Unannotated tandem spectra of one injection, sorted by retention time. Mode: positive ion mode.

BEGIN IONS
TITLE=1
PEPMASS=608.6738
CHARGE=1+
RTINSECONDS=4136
139.041 4
153.082 4
300.367 9
356.426 7
370.405 5
552.408 11
590.912 40
591.737 100
END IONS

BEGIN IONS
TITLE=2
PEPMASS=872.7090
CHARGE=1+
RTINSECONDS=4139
184.023 100
571.625 8
591.593 10
599.710 4
617.682 6
619.619 8
645.670 7
687.819 11
731.883 5
813.734 8
838.092 4
853.981 11
854.976 16
856.000 11
END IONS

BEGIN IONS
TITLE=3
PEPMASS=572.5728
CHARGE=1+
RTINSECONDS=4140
149.135 7
234.265 10
237.259 9
249.301 13
263.295 9
273.923 6
299.336 8
311.327 7
321.354 17
360.119 5
383.349 6
385.314 8
427.483 7
432.459 5
439.665 6
441.370 14
447.683 5
487.490 6
499.511 14
508.517 6
512.479 21
513.475 25
514.554 23
515.423 10
516.866 12
517.576 5
528.726 6
531.208 10
536.932 29
539.518 5
541.520 6
545.750 10
554.499 74
555.582 100
556.546 12
563.773 23
END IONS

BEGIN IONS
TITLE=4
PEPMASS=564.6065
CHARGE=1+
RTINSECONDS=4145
548.700 100
END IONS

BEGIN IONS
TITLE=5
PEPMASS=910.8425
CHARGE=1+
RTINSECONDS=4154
441.320 13
469.501 18
479.525 20
493.527 13
507.588 32
536.696 20
580.541 26
581.539 28
593.356 9
609.640 11
610.635 10
629.316 9
633.699 30
634.650 57
635.663 100
637.655 10
679.819 10
721.769 14
735.744 12
763.727 14
777.624 19
791.593 10
805.786 13
825.753 16
847.817 13
850.047 10
850.813 21
851.745 14
852.781 73
853.830 9
863.700 18
875.073 14
875.843 18
891.927 21
893.018 68
893.836 60
END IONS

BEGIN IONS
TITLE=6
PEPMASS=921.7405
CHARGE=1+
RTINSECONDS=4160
293.236 4
311.221 10
312.260 5
575.587 100
576.572 88
621.577 11
622.573 13
649.625 11
650.602 15
861.716 5
903.805 14
904.817 45
END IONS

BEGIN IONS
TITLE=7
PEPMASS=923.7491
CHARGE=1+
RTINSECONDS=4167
311.270 8
312.335 11
313.313 4
553.748 4
575.574 17
576.560 60
577.556 100
578.572 67
611.666 4
622.665 7
623.540 11
624.616 18
648.602 5
649.718 6
650.617 13
651.722 11
652.685 8
838.826 10
863.815 7
865.885 6
888.978 7
905.130 7
905.849 23
906.807 78
END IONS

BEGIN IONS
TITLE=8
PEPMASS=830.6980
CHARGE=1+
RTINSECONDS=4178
184.026 100
689.820 7
812.911 4
END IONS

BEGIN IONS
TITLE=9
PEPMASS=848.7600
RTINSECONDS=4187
547.656 25
548.645 71
549.639 88
550.639 50
551.646 44
573.660 8
574.625 28
575.658 51
576.671 84
577.646 91
578.663 7
579.654 6
601.709 10
602.668 41
603.664 56
604.674 10
605.672 13
813.876 13
831.080 12
831.861 100
END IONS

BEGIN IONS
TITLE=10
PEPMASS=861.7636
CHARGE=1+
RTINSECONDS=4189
104.968 4
121.102 5
125.000 7
184.073 100
185.076 20
188.811 6
239.952 5
292.794 5
476.904 5
501.216 7
570.778 6
571.410 6
594.435 6
685.245 6
750.120 6
834.102 6
842.919 9
END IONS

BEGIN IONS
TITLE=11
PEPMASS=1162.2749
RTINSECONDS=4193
580.857 60
581.785 100
582.728 47
END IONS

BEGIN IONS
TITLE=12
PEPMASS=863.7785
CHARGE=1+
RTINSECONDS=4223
95.085 62
111.952 54
151.113 66
313.250 100
341.033 57
425.443 57
533.468 93
551.500 91
641.516 64
755.880 61
763.298 59
END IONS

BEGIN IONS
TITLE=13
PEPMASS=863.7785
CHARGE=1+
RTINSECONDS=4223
313.295 50
341.423 15
507.517 10
525.734 10
533.605 37
540.013 11
550.603 10
551.612 88
552.694 23
553.716 14
554.779 17
562.766 18
563.708 23
564.729 23
565.604 29
566.784 15
569.629 24
576.659 20
577.742 23
578.740 10
579.723 17
589.566 56
590.612 23
591.824 20
592.768 13
603.597 11
606.694 30
607.689 16
616.742 12
621.796 13
803.674 11
807.964 10
828.817 10
845.021 18
845.994 72
846.910 100
END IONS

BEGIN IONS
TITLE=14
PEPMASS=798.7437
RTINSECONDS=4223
95.085 6
109.101 5
211.206 4
239.237 7
240.241 6
496.444 6
497.448 5
523.472 32
524.475 100
525.478 98
551.503 13
552.507 55
553.510 65
END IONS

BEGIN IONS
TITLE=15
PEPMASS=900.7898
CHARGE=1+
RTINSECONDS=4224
287.204 4
313.255 7
314.269 8
551.608 13
552.619 29
553.603 18
577.631 16
578.631 43
579.636 28
599.681 6
600.642 7
601.598 7
625.576 14
626.646 45
627.646 38
865.955 5
882.897 32
883.893 100
END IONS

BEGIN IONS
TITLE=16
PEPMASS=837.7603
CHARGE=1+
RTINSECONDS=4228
367.413 12
395.396 14
409.503 11
423.345 40
424.448 32
437.492 40
438.529 31
451.472 42
452.504 35
465.506 19
466.502 28
493.557 14
507.600 18
508.687 14
522.655 10
535.497 15
536.599 13
537.622 50
538.566 100
549.598 39
550.590 66
551.690 14
552.643 21
563.557 27
564.554 62
565.607 25
566.598 27
577.655 19
578.709 44
581.604 21
591.589 13
592.731 50
778.762 45
819.320 17
819.959 34
820.922 80
END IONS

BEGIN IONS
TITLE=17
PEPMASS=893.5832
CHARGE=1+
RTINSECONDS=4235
339.998 11
501.610 78
518.770 7
519.623 100
565.684 5
636.649 5
637.591 5
833.811 6
874.907 5
875.834 9
876.689 8
END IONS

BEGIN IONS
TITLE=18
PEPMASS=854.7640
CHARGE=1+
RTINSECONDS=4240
92.048 5
184.073 100
196.116 5
245.973 5
248.802 4
294.358 5
304.115 5
317.956 4
348.327 4
415.783 5
474.487 5
550.489 11
551.490 12
553.517 10
571.462 6
572.472 10
573.481 9
575.502 6
576.502 20
577.511 21
578.518 10
579.524 9
597.490 7
598.488 24
599.494 23
600.502 12
603.557 6
657.653 5
END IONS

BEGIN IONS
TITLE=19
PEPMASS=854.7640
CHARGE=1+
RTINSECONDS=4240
311.209 4
509.549 44
510.568 59
550.589 4
570.603 7
571.590 15
572.544 32
573.578 18
574.671 16
575.623 7
576.586 6
597.601 35
598.580 100
599.569 37
600.582 31
601.602 12
610.680 11
626.584 11
627.588 5
838.775 43
END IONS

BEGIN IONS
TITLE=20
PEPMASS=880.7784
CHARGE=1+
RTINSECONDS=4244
184.085 7
313.287 5
536.675 5
551.687 7
573.647 8
574.678 14
575.705 8
576.702 7
577.726 7
578.745 8
579.763 7
595.668 7
596.632 16
597.604 46
598.629 88
599.642 52
600.631 60
601.618 20
602.656 8
623.667 35
624.641 100
625.643 45
626.655 25
627.737 9
652.695 8
864.041 8
865.068 4
END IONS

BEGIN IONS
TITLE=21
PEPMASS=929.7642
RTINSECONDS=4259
351.288 8
577.649 8
578.652 26
579.669 30
580.673 9
601.657 30
605.669 4
627.699 7
628.702 17
629.686 24
630.686 8
645.616 39
654.690 15
655.713 25
656.760 8
673.640 38
893.942 6
911.903 100
912.920 54
END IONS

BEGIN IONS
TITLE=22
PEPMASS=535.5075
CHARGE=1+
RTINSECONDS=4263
121.088 16
123.087 29
127.089 18
135.035 28
137.067 22
141.121 16
149.048 17
151.159 20
155.098 20
163.166 17
169.159 23
191.162 15
211.237 13
219.208 25
225.237 37
233.226 14
237.262 35
251.241 14
255.163 18
263.324 28
269.292 14
279.301 21
281.337 71
282.323 16
289.282 42
295.253 27
297.314 18
299.314 16
307.326 100
313.369 15
461.519 30
463.539 19
475.477 18
477.259 19
517.573 99
518.568 22
END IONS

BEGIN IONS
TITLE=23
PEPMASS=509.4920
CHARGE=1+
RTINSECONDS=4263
99.073 11
111.108 5
112.990 14
125.039 5
127.052 7
141.033 19
151.013 7
155.151 11
169.141 14
183.205 7
197.226 5
211.242 11
225.247 20
229.222 5
253.161 8
263.308 9
269.225 18
281.220 39
377.333 4
449.317 13
450.963 86
451.965 19
453.324 5
473.505 5
474.495 4
491.203 100
492.225 31
END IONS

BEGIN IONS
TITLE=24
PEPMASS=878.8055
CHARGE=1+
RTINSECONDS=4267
577.679 33
578.659 100
579.633 96
603.673 12
604.663 40
605.647 47
861.930 26
END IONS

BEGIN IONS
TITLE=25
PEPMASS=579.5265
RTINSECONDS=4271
121.026 6
123.053 10
125.052 5
135.016 15
136.049 6
137.039 11
139.051 4
149.040 12
150.065 4
151.089 11
152.075 4
163.104 6
165.112 10
166.105 5
221.185 7
222.161 5
237.157 4
239.196 64
240.207 42
247.206 22
248.221 24
265.229 100
266.210 100
267.206 18
313.306 16
314.286 17
321.254 16
322.275 21
504.530 20
522.543 5
END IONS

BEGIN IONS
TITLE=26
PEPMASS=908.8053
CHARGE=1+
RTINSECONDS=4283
311.290 4
563.661 100
609.668 13
625.648 29
626.663 10
649.656 5
651.667 29
891.884 43
END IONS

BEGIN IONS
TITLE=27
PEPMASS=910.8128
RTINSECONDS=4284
313.242 7
563.631 36
564.630 100
565.632 78
579.728 8
580.637 5
600.661 6
601.705 5
605.709 9
606.800 5
610.628 12
611.637 14
623.666 5
624.624 11
625.636 35
626.613 60
627.636 59
628.627 20
629.625 7
650.650 5
651.618 13
652.664 32
653.638 49
654.621 9
891.924 7
893.177 17
893.910 76
END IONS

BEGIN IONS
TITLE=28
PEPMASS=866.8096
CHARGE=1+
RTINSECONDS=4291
537.664 9
538.716 8
551.602 8
552.623 24
553.631 21
563.660 8
564.668 32
565.666 42
566.651 61
567.656 58
577.687 16
578.657 54
579.635 64
580.651 13
581.736 14
591.668 25
592.674 84
593.656 100
606.679 9
607.667 10
849.096 5
849.913 22
END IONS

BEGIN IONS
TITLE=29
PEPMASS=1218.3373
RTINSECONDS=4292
608.750 58
609.734 100
610.716 35
END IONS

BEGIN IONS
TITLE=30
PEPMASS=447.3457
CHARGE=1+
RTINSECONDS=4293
85.014 24
99.031 18
141.012 80
148.978 8
289.062 100
307.135 37
END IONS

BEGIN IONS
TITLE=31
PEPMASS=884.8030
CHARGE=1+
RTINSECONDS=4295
537.595 28
538.585 44
601.567 4
611.595 10
612.604 24
626.593 8
867.950 10
868.868 100
END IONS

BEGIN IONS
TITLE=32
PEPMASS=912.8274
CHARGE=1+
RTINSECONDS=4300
315.264 9
563.646 12
564.619 31
565.620 27
579.562 12
580.637 7
612.631 12
613.624 15
627.603 11
628.641 9
653.640 7
655.673 10
656.612 6
893.929 8
895.023 16
895.882 100
END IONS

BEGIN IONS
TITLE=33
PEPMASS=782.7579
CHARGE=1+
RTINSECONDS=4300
102.031 5
117.975 6
124.012 6
146.982 25
184.073 100
210.784 7
243.221 6
243.733 7
296.310 5
298.222 6
334.039 7
336.037 6
339.705 5
508.603 7
577.514 11
599.506 12
622.999 6
674.719 6
694.738 6
END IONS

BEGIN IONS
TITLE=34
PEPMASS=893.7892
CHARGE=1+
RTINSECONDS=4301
295.186 4
313.283 16
563.606 100
577.599 5
579.622 7
580.615 4
591.670 10
592.624 15
593.612 21
594.621 13
605.626 7
606.618 7
607.657 7
608.647 5
611.624 45
619.649 6
620.672 5
637.578 8
651.594 25
653.611 15
875.909 9
876.917 7
END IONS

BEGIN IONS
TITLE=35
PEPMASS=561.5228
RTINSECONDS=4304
121.046 11
123.043 12
125.133 6
135.048 19
137.048 11
149.080 17
151.113 8
163.060 19
165.153 8
177.190 18
179.170 8
191.098 11
193.220 8
195.200 7
205.238 7
207.214 5
209.248 4
219.279 10
223.256 4
233.224 5
237.261 9
263.329 4
281.236 7
289.300 44
291.352 5
295.333 14
307.308 100
487.510 4
543.628 69
END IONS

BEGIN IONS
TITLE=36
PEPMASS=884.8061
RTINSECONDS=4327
240.250 11
599.593 45
600.593 7
601.614 11
602.608 5
627.629 100
628.636 7
867.859 8
END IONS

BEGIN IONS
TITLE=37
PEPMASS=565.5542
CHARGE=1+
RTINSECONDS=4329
113.074 13
123.037 13
127.108 20
137.101 13
141.106 25
155.034 23
165.185 9
169.145 27
179.085 10
183.231 27
197.214 11
211.246 16
221.143 11
225.249 36
235.219 7
239.132 48
249.239 5
251.220 11
253.134 62
257.205 7
267.205 10
281.239 100
282.301 18
285.338 5
291.297 21
297.250 27
307.385 6
309.276 89
310.303 9
323.368 6
324.291 7
327.293 15
505.422 11
535.457 5
547.442 66
548.572 21
END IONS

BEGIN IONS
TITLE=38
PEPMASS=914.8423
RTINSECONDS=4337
565.618 11
566.616 36
567.616 31
612.611 8
613.644 9
640.680 5
641.664 9
897.110 11
897.908 100
END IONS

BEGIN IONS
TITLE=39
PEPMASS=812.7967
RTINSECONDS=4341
95.015 5
96.056 6
103.957 5
123.117 6
137.933 6
158.103 4
184.073 100
202.160 6
510.091 6
521.658 5
649.155 6
END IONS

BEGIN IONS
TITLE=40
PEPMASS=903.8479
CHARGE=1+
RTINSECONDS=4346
580.721 4
601.697 8
602.699 10
603.608 49
604.615 100
606.701 5
630.754 7
885.983 6
886.924 30
END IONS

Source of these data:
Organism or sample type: Homo sapiens
Acquired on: LTQ Orbitrap Velos
This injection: treatment: MERS-CoV expressing RFP infection; time: 12 hours; material: Calu-3 2B4 cells; method: lipidomics, positive mode
Dataset: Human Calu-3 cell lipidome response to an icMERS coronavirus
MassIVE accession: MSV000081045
